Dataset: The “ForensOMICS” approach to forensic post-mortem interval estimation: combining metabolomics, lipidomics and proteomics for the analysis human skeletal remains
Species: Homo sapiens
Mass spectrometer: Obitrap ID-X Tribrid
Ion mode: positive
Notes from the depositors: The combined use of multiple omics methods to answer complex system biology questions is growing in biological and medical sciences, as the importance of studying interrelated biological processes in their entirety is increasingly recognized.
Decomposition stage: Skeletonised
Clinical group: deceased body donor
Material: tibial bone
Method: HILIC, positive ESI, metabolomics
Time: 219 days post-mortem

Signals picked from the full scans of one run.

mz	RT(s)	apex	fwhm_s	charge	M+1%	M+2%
427.3886	168	1.3e5	3	-	-	-
257.1486	168	6.4e4	8	-	-	-
339.2747	168	5.7e4	2	-	-	-
166.0969	168	5.5e4	7	-	-	-
242.1128	168	3.6e4	2	-	-	-
216.0835	168	1.2e5	3	-	-	-
223.1069	168	7.2e4	5	-	-	-
194.1534	168	3.7e4	2	-	-	-
208.1074	169	2.7e5	4	-	-	-
458.6228	169	1.3e5	4	-	-	-
711.9210	169	5.2e4	4	-	-	-
707.9442	169	4.8e4	3	-	-	-
685.9307	169	4.8e4	3	-	-	-
255.0942	169	2.8e5	3	-	-	-
206.1380	169	2.5e5	4	-	-	-
449.6232	169	1.9e5	7	-	-	-
473.2984	169	1.7e5	6	3	62	-
303.2017	169	1.5e5	5	-	-	-
188.0812	169	1.2e5	3	-	-	-
290.2065	169	1.1e5	5	-	-	-
180.1012	169	7.3e4	6	-	-	-
242.1490	169	6.4e4	6	-	-	-
162.1271	169	4.9e4	9	-	-	-
646.9686	169	4.5e4	4	-	-	-
443.9478	169	3.9e4	3	-	-	-
164.0924	170	2.7e5	3	-	-	-
611.7200	170	1.4e5	3	-	-	-
624.4541	170	1.3e5	7	-	-	-
211.1070	170	1.1e5	4	-	-	-
177.0652	170	1.0e5	3	-	-	-
721.5049	170	9.8e4	25	1	55	-
171.0870	170	7.6e4	3	-	-	-
149.0704	170	7.2e4	6	-	-	-
197.0914	170	6.6e4	15	-	-	-
298.1851	170	6.6e4	16	-	-	-
729.9565	170	6.4e4	3	-	-	-
341.2427	170	6.1e4	4	-	-	-
423.7758	170	5.5e4	9	-	-	-
576.3590	170	4.7e4	2	-	-	-
666.1289	170	4.5e4	6	-	-	-
233.1639	170	4.5e4	3	-	-	-
487.9736	171	2.1e5	4	3	62	-
135.0547	171	1.5e5	3	-	-	-
861.6674	171	8.8e4	16	-	-	-
458.9575	171	8.6e4	6	-	-	-
597.7491	171	7.9e4	3	-	-	-
651.1192	171	7.7e4	15	-	-	-
612.5025	171	6.7e4	17	-	-	-
697.4386	171	5.4e4	13	-	-	-
902.6256	171	5.3e4	5	-	-	-
408.3677	171	5.0e4	5	-	-	-
210.1231	171	4.7e4	4	-	-	-
713.0077	171	4.4e4	6	-	-	-
256.1435	171	1.4e5	4	-	-	-
483.8770	171	9.2e4	7	2	48	-
212.1022	171	7.5e4	3	-	-	-
755.9464	171	7.0e4	4	-	-	-
346.2763	171	6.4e4	44	-	-	-
437.2349	171	5.8e4	12	-	-	-
295.2258	171	5.7e4	5	-	-	-
297.2414	171	4.3e4	5	-	-	-
436.3986	171	4.0e4	6	-	-	-
228.1334	172	1.3e5	6	-	-	-
138.0544	172	1.1e5	4	-	-	-
729.5899	172	5.5e4	12	-	-	-
152.0700	172	5.1e4	6	-	-	-
245.0986	172	4.6e4	2	-	-	-
627.4350	172	4.2e4	6	-	-	-
253.1901	172	1.6e5	7	-	-	-
502.6494	172	1.3e5	4	3	77	-
212.1750	172	9.2e4	5	-	-	-
216.0872	172	8.8e4	2	-	-	-
250.1157	172	5.6e4	4	-	-	-
158.1534	172	4.1e4	4	-	-	-
425.3097	172	3.8e4	8	-	-	-
130.0857	172	3.7e4	4	-	-	-
517.3241	173	1.2e5	4	-	-	-
209.1641	173	1.1e5	5	-	-	-
243.1330	173	1.0e5	4	-	-	-
265.1150	173	6.5e4	3	-	-	-
539.0122	173	6.5e4	7	-	-	-
325.2588	173	5.8e4	3	-	-	-
243.1482	173	5.6e4	3	-	-	-
147.0911	173	1.5e5	3	-	-	-
531.9993	173	9.7e4	5	3	67	-
209.0913	173	5.7e4	13	-	-	-
183.1121	173	5.0e4	8	-	-	-
494.8105	174	2.7e5	9	-	-	-
538.6778	174	2.3e5	5	-	-	-
253.0785	174	2.1e5	4	-	-	-
471.7946	174	9.6e4	23	-	-	-
858.5997	174	8.9e4	27	-	-	-
222.1229	174	7.6e4	3	-	-	-
492.8152	174	7.1e4	8	-	-	-
184.9849	174	6.6e4	27	-	-	-
298.1540	174	6.3e4	3	-	-	-
546.6749	174	5.5e4	3	-	-	-
464.4298	174	4.6e4	7	-	-	-
279.1581	174	4.3e4	4	-	-	-
844.5840	174	4.2e4	7	-	-	-
139.9873	174	4.1e4	12	-	-	-
231.0967	175	1.9e5	4	-	-	-
399.3573	175	1.0e5	3	-	-	-
208.1326	175	4.1e4	4	-	-	-
129.1381	175	1.8e5	5	-	-	-
151.0860	175	7.3e4	7	-	-	-
265.1901	175	4.4e4	13	-	-	-
561.6844	175	4.3e4	8	-	-	-
142.0858	175	4.3e4	5	-	-	-
175.1223	176	2.5e5	5	1	14	-
327.2268	176	1.4e5	5	1	27	-
275.1744	176	4.4e4	5	-	-	-
173.4599	176	2.4e5	2	-	-	-
124.0388	176	2.2e5	4	-	-	-
843.0257	176	1.1e5	5	-	-	-
393.2091	176	8.5e4	4	-	-	-
653.4122	176	6.0e4	7	-	-	-
177.1380	176	5.9e4	4	-	-	-
481.2609	176	5.9e4	8	-	-	-
865.5940	176	5.6e4	15	-	-	-
300.2886	176	5.5e4	4	-	-	-
467.8018	176	5.0e4	4	-	-	-
242.1492	176	4.7e4	6	-	-	-
722.5076	176	4.4e4	4	-	-	-
220.1172	177	2.1e5	4	-	-	-
139.0861	177	1.3e5	4	-	-	-
155.0810	177	7.7e4	5	-	-	-
627.0643	177	5.9e4	6	-	-	-
168.0650	177	5.0e4	3	-	-	-
489.8150	177	4.5e4	8	-	-	-
293.1576	177	3.6e4	3	-	-	-
255.1484	177	3.6e4	4	-	-	-
166.0857	177	1.2e5	4	-	-	-
286.1390	177	4.4e4	2	-	-	-
181.1329	178	2.2e5	4	-	-	-
226.1219	178	2.0e5	4	-	-	-
229.1327	178	1.2e5	4	-	-	-
196.1259	178	4.7e4	8	-	-	-
173.1067	179	1.1e5	6	-	-	-
252.0947	179	8.8e4	4	-	-	-
135.0548	179	7.5e4	5	-	-	-
626.7299	179	1.7e5	6	-	-	-
244.2262	179	1.2e5	3	-	-	-
300.1544	179	1.0e5	4	-	-	-
622.1033	179	8.7e4	9	-	-	-
230.1128	179	8.3e4	4	-	-	-
425.3106	179	7.4e4	9	-	-	-
110.0596	179	6.0e4	8	-	-	-
572.9315	179	4.8e4	11	-	-	-
228.2313	179	4.5e4	7	-	-	-
290.2064	179	3.9e4	3	-	-	-
951.5866	180	2.9e5	5	2	89	-
302.1741	180	2.9e5	3	-	-	-
214.1219	180	2.8e5	3	-	-	-
103.0860	180	2.8e5	2	-	-	-
163.1224	180	2.4e5	3	-	-	-
602.4411	180	1.9e5	4	-	-	-
670.4223	180	1.5e5	6	-	-	-
973.6009	180	1.4e5	7	2	106	-
749.0359	180	1.2e5	5	-	-	-
995.6143	180	1.1e5	6	1	98	-
700.5553	180	9.6e4	9	-	-	-
506.3917	180	9.3e4	2	-	-	-
197.1754	180	9.2e4	3	-	-	-
844.0823	180	8.7e4	8	-	-	-
880.6131	180	8.2e4	8	-	-	-
305.1562	180	8.1e4	15	-	-	-
833.6370	180	6.7e4	9	-	-	-
209.1277	180	6.7e4	4	-	-	-
252.1334	180	6.5e4	3	-	-	-
149.0956	180	5.9e4	3	-	-	-
166.1333	180	5.9e4	14	-	-	-
735.0209	180	5.8e4	7	-	-	-
550.9187	180	5.7e4	7	-	-	-
713.0078	180	5.5e4	16	-	-	-
789.6106	180	5.5e4	13	-	-	-
225.1226	180	5.2e4	5	-	-	-
197.1642	180	4.5e4	7	-	-	-
178.1332	180	4.4e4	9	-	-	-
495.8132	180	4.2e4	8	-	-	-
452.3206	180	9.5e4	3	-	-	-
270.1440	180	5.5e4	11	-	-	-
583.7421	180	4.7e4	10	-	-	-
328.2656	180	4.3e4	10	-	-	-
227.1746	181	7.6e4	6	-	-	-
670.7562	181	7.2e4	5	-	-	-
292.1325	181	5.2e4	3	-	-	-
256.1436	181	4.7e4	3	-	-	-
335.1675	181	4.5e4	2	-	-	-
669.7530	182	2.7e5	6	3	91	-
879.6099	182	1.8e5	8	-	-	-
578.4123	182	1.6e5	6	-	-	-
949.7196	182	1.1e5	28	-	-	-
528.8365	182	1.1e5	3	-	-	-
242.2107	182	1.0e5	5	-	-	-
540.0941	182	7.8e4	5	-	-	-
666.1293	182	7.3e4	5	3	67	-
408.3678	182	7.2e4	13	-	-	-
708.5097	182	7.1e4	21	-	-	-
464.4301	182	6.6e4	9	-	-	-
469.8616	182	6.5e4	4	-	-	-
517.8302	182	6.4e4	4	-	-	-
199.1071	182	5.9e4	13	-	-	-
578.3676	182	5.5e4	3	-	-	-
672.4084	182	5.5e4	5	-	-	-
518.0807	182	5.4e4	6	-	-	-
180.1377	182	5.2e4	4	-	-	-
612.4248	182	5.2e4	6	-	-	-
198.1271	182	5.0e4	5	-	-	-
804.4874	182	4.8e4	12	-	-	-
148.0865	182	4.3e4	4	-	-	-
658.5063	182	4.3e4	4	-	-	-
483.4070	182	3.9e4	13	-	-	-
323.1316	183	6.5e4	5	-	-	-
156.1126	183	2.0e5	4	-	-	-
684.4283	183	1.9e5	4	3	88	-
734.5195	183	1.5e5	7	-	-	-
640.5341	183	1.2e5	14	1	25	-
699.1045	183	1.1e5	6	3	86	-
646.9686	183	7.5e4	12	-	-	-
713.7798	183	7.3e4	5	3	80	-
800.5582	183	7.1e4	5	-	-	-
313.1851	183	6.5e4	5	-	-	-
815.0751	183	5.9e4	5	-	-	-
202.1795	183	5.8e4	4	-	-	-
146.0937	183	5.2e4	4	-	-	-
187.1222	183	5.1e4	8	-	-	-
965.7149	183	5.0e4	6	-	-	-
359.2029	183	5.0e4	3	-	-	-
614.4819	183	4.9e4	13	-	-	-
602.9423	183	4.7e4	5	-	-	-
191.1170	183	4.6e4	4	-	-	-
627.1000	183	4.5e4	6	-	-	-
716.4349	183	3.7e4	4	-	-	-
227.1018	183	3.7e4	6	-	-	-
201.1380	184	2.2e5	4	-	-	-
371.3265	184	1.9e5	5	-	-	-
340.1648	184	1.4e5	5	-	-	-
340.2587	184	1.3e5	4	-	-	-
301.1497	184	1.0e5	4	-	-	-
529.0873	184	7.0e4	6	-	-	-
346.2077	184	6.1e4	4	-	-	-
539.8432	184	5.4e4	5	-	-	-
298.0960	184	4.5e4	4	-	-	-
822.5713	184	3.8e4	7	-	-	-
760.4611	184	3.7e4	2	-	-	-
198.1595	184	5.1e4	8	-	-	-
203.1173	185	2.2e5	5	1	15	-
154.0970	185	1.7e5	4	-	-	-
427.2179	185	9.2e4	5	-	-	-
395.1919	185	4.9e4	3	-	-	-
185.1642	185	4.6e4	4	-	-	-
722.5083	185	4.4e4	2	-	-	-
386.2385	185	4.2e4	6	-	-	-
436.3987	185	4.1e4	14	-	-	-
199.1223	185	3.9e4	4	-	-	-
627.4345	185	3.9e4	7	-	-	-
300.1546	186	2.0e5	4	-	-	-
224.1019	186	1.2e5	5	-	-	-
261.1590	186	1.0e5	4	-	-	-
325.1862	186	9.7e4	4	-	-	-
464.3724	186	8.1e4	3	-	-	-
124.0753	186	7.0e4	9	-	-	-
216.1489	186	5.9e4	4	-	-	-
472.2756	186	5.8e4	4	-	-	-
155.0810	186	5.5e4	7	-	-	-
229.1176	186	4.1e4	5	-	-	-
212.1387	186	3.6e4	5	-	-	-
151.1225	186	2.6e5	4	-	-	-
167.0810	186	2.3e5	4	-	-	-
181.1078	186	1.0e5	4	-	-	-
136.1116	186	7.8e4	4	-	-	-
251.1746	186	7.8e4	8	-	-	-
140.0701	186	7.5e4	4	-	-	-
710.4148	186	7.1e4	5	-	-	-
112.0753	186	7.0e4	4	-	-	-
194.1031	186	6.5e4	3	-	-	-
651.1195	186	5.8e4	2	-	-	-
313.1498	186	4.8e4	3	-	-	-
754.4407	186	4.7e4	5	-	-	-
180.1126	186	4.1e4	4	-	-	-
263.1746	186	3.7e4	5	-	-	-
211.1071	187	2.6e5	6	1	17	-
578.3366	187	2.3e5	5	1	33	-
192.1377	187	1.5e5	9	-	-	-
622.3626	187	1.5e5	5	-	-	-
666.3888	187	1.2e5	6	1	38	-
159.0912	187	1.1e5	6	-	-	-
180.1013	187	1.0e5	8	-	-	-
214.1795	187	9.0e4	5	-	-	-
122.0709	187	5.5e4	4	-	-	-
162.0544	187	4.8e4	7	-	-	-
130.1618	187	4.3e4	10	-	-	-
329.1812	187	7.4e4	4	-	-	-
110.0596	187	6.4e4	5	-	-	-
408.2512	187	6.4e4	8	-	-	-
215.0631	187	6.0e4	3	-	-	-
306.1051	187	5.6e4	4	-	-	-
284.1232	189	3.0e5	5	1	15	-
243.1332	189	9.7e4	6	-	-	-
181.1329	189	9.0e4	7	-	-	-
364.1572	189	8.0e4	4	-	-	-
184.1075	189	6.4e4	4	-	-	-
420.3183	189	5.5e4	13	-	-	-
128.0702	189	5.1e4	13	-	-	-
291.1055	189	4.8e4	2	-	-	-
152.1177	189	4.4e4	4	-	-	-
185.0914	189	4.3e4	6	-	-	-
189.0863	189	4.3e4	2	-	-	-
326.1335	189	4.0e4	7	-	-	-
111.0549	189	3.7e4	4	-	-	-
159.0759	189	2.8e5	3	-	-	-
269.1236	189	2.7e5	3	1	10	-
168.0649	189	1.2e5	4	-	-	-
144.0650	189	1.1e5	3	-	-	-
265.1287	189	1.1e5	5	-	-	-
430.2638	189	9.8e4	7	2	38	-
115.0861	189	9.4e4	5	-	-	-
292.2109	189	7.8e4	5	-	-	-
452.2771	189	7.4e4	6	-	-	-
244.1436	189	6.4e4	3	-	-	-
153.0653	189	6.3e4	13	-	-	-
252.0970	189	5.7e4	5	-	-	-
338.2903	189	5.4e4	3	-	-	-
103.9551	189	5.3e4	23	-	-	-
205.1329	189	4.8e4	6	-	-	-
393.3107	189	4.1e4	3	-	-	-
156.1378	189	4.0e4	10	-	-	-
256.1323	189	4.0e4	5	-	-	-
228.0470	189	4.0e4	5	-	-	-
222.1481	190	6.3e4	7	-	-	-
165.1381	190	5.8e4	3	-	-	-
250.0927	190	3.8e4	3	-	-	-
496.3029	190	6.7e4	5	2	42	-
152.1065	190	6.2e4	3	-	-	-
302.1338	190	6.0e4	4	-	-	-
130.1334	191	2.0e5	4	-	-	-
178.1220	191	6.4e4	11	-	-	-
474.2898	191	6.3e4	6	2	47	-
314.1702	191	5.1e4	6	-	-	-
311.1744	191	4.8e4	3	-	-	-
518.3158	191	4.7e4	9	-	-	-
154.1334	191	4.1e4	8	-	-	-
195.1486	191	2.7e5	3	-	-	-
385.2070	191	1.1e5	7	-	-	-
193.1330	191	9.0e4	4	-	-	-
268.1323	191	6.9e4	3	-	-	-
149.0228	191	6.7e4	26	-	-	-
133.0756	191	5.7e4	3	-	-	-
188.1176	191	4.1e4	7	-	-	-
127.0497	191	4.1e4	9	-	-	-
150.0544	191	3.7e4	6	-	-	-
128.1429	192	2.3e5	3	-	-	-
418.1440	193	1.0e5	7	-	-	-
348.2890	193	8.2e4	4	1	26	-
618.1980	193	6.0e4	5	-	-	-
260.1174	193	8.4e4	4	-	-	-
264.1586	193	6.9e4	5	-	-	-
316.2837	193	5.2e4	7	-	-	-
132.1014	193	4.7e4	4	-	-	-
229.1539	193	4.4e4	5	-	-	-
176.1177	193	4.3e4	12	-	-	-
201.9751	194	1.3e5	15	-	-	-
107.9664	194	3.8e4	21	-	-	-
341.1800	194	1.8e5	5	1	13	-
227.2110	194	1.3e5	4	-	-	-
270.2166	194	1.2e5	4	-	-	-
328.1857	194	8.5e4	6	-	-	-
258.0995	194	5.6e4	6	-	-	-
538.1764	194	4.0e4	5	-	-	-
200.1063	195	1.8e5	3	-	-	-
419.3149	195	1.7e5	14	-	-	-
267.0578	195	1.2e5	4	-	-	-
123.0912	195	1.1e5	7	-	-	-
122.0960	195	5.9e4	5	-	-	-
148.1115	195	5.5e4	4	-	-	-
209.0914	195	3.7e4	13	-	-	-
338.1215	195	3.6e4	5	-	-	-
164.1177	195	1.5e5	3	-	-	-
185.1066	195	1.3e5	3	-	-	-
213.1590	195	1.3e5	5	-	-	-
578.1873	195	1.2e5	6	-	-	-
178.0776	195	1.0e5	7	1	22	-
201.1015	195	8.4e4	3	-	-	-
237.1590	195	7.1e4	9	-	-	-
213.0862	195	6.3e4	6	-	-	-
187.1071	195	6.0e4	5	-	-	-
178.0969	195	5.6e4	4	-	-	-
195.0757	195	5.1e4	5	-	-	-
562.3417	195	4.2e4	11	-	-	-
223.1433	195	3.9e4	9	-	-	-
140.1177	195	3.9e4	8	-	-	-
504.7909	195	3.8e4	10	-	-	-
328.1493	195	3.8e4	5	-	-	-
169.0754	196	8.8e4	4	-	-	-
146.1170	196	6.1e4	2	-	-	-
498.1659	196	5.8e4	7	-	-	-
259.1431	196	4.9e4	5	-	-	-
145.1330	196	4.4e4	4	-	-	-
392.1961	196	4.0e4	3	-	-	-
